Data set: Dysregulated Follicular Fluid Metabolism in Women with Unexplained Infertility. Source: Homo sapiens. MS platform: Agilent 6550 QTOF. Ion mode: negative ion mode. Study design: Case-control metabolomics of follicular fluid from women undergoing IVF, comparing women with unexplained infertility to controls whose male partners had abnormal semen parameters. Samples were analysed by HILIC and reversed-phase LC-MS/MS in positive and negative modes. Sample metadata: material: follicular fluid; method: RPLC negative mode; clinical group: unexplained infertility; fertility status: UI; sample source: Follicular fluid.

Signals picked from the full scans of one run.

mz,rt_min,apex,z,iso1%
205.0081,5.62,5.9e2,-,-
176.9966,5.62,5.7e2,-,-
419.9720,5.62,5.5e2,-,-
228.8646,5.66,1.7e3,-,-
262.9935,5.66,1.1e3,-,-
345.1462,5.66,1.1e3,-,-
260.9953,5.66,9.7e2,-,-
575.0160,5.66,8.1e2,-,-
587.1429,5.66,7.9e2,-,-
873.4010,5.66,7.6e2,-,-
559.0085,5.66,7.4e2,-,-
525.0022,5.66,7.2e2,-,-
652.2580,5.66,5.6e2,-,-
545.2084,5.66,5.4e2,-,-
515.2844,5.66,4.8e2,-,-
316.9858,5.67,2.1e3,-,-
336.9908,5.67,1.8e3,-,-
281.0615,5.67,1.4e3,-,-
374.9936,5.67,1.4e3,-,-
447.0029,5.67,1.2e3,-,-
619.3349,5.67,1.1e3,-,-
452.9971,5.67,1.1e3,-,-
592.9772,5.67,6.6e2,-,-
491.1055,5.67,6.5e2,-,-
583.3585,5.67,5.9e2,-,-
461.0784,5.69,2.6e3,1,41
431.1432,5.69,1.4e3,-,-
371.0012,5.69,1.3e3,-,-
412.9964,5.69,1.1e3,-,-
507.0150,5.69,7.5e2,-,-
475.1577,5.69,6.2e2,-,-
581.0054,5.69,6.1e2,-,-
481.2066,5.71,3.0e3,1,34
541.0266,5.71,2.2e3,-,-
634.2787,5.71,1.8e3,1,40
386.9930,5.71,1.4e3,-,-
314.9888,5.71,1.3e3,-,-
326.9936,5.71,1.2e3,-,-
272.9930,5.71,1.2e3,-,-
443.0877,5.71,1.2e3,-,-
256.9872,5.71,9.1e2,-,-
224.9944,5.71,8.7e2,-,-
600.9922,5.71,8.6e2,-,-
226.9936,5.71,8.6e2,-,-
809.2450,5.71,7.7e2,-,-
469.1487,5.71,6.4e2,-,-
541.1176,5.71,5.5e2,-,-
587.0254,5.71,5.2e2,-,-
571.0180,5.71,4.8e2,-,-
479.2251,5.75,1.8e3,-,-
394.9972,5.75,1.5e3,-,-
433.0016,5.75,1.3e3,-,-
248.9919,5.75,1.2e3,-,-
276.9903,5.75,1.2e3,-,-
410.9955,5.75,1.2e3,-,-
244.9848,5.75,1.1e3,-,-
332.9916,5.75,1.1e3,-,-
291.0046,5.75,1.0e3,-,-
312.8357,5.75,6.7e2,-,-
253.1354,5.75,6.1e2,-,-
196.9845,5.75,5.8e2,-,-
191.0172,5.75,5.3e2,-,-
543.0305,5.80,1.9e3,-,-
441.0892,5.80,1.8e3,-,-
535.0144,5.80,1.7e3,-,-
471.2430,5.80,1.6e3,-,-
815.2629,5.80,1.5e3,1,47
354.9898,5.80,1.5e3,-,-
393.1901,5.80,1.1e3,-,-
134.0728,5.80,1.0e3,-,-
505.0077,5.80,1.0e3,-,-
274.9935,5.80,1.0e3,-,-
163.0011,5.80,1.0e3,-,-
214.9928,5.80,9.6e2,-,-
193.1584,5.80,8.5e2,-,-
409.1759,5.80,8.3e2,-,-
353.0478,5.80,8.2e2,-,-
142.9920,5.80,7.6e2,-,-
565.0137,5.80,7.5e2,-,-
329.1516,5.80,7.2e2,-,-
246.0955,5.80,6.6e2,-,-
503.1871,5.80,6.1e2,-,-
716.3584,5.80,5.5e2,-,-
381.1814,5.83,2.3e3,-,-
402.9952,5.83,1.4e3,-,-
555.1533,5.83,1.2e3,-,-
300.9910,5.83,1.0e3,-,-
288.9915,5.83,9.8e2,-,-
169.1230,5.83,8.5e2,-,-
471.1601,5.83,8.1e2,-,-
283.1896,5.83,7.8e2,-,-
236.8965,5.83,6.0e2,-,-
463.0787,5.86,2.2e3,1,41
255.1591,5.86,2.0e3,-,-
415.2045,5.86,1.9e3,-,-
318.9924,5.86,1.3e3,-,-
282.9799,5.86,1.0e3,-,-
515.0080,5.86,9.1e2,-,-
384.1632,5.86,8.9e2,-,-
594.9782,5.86,7.7e2,-,-
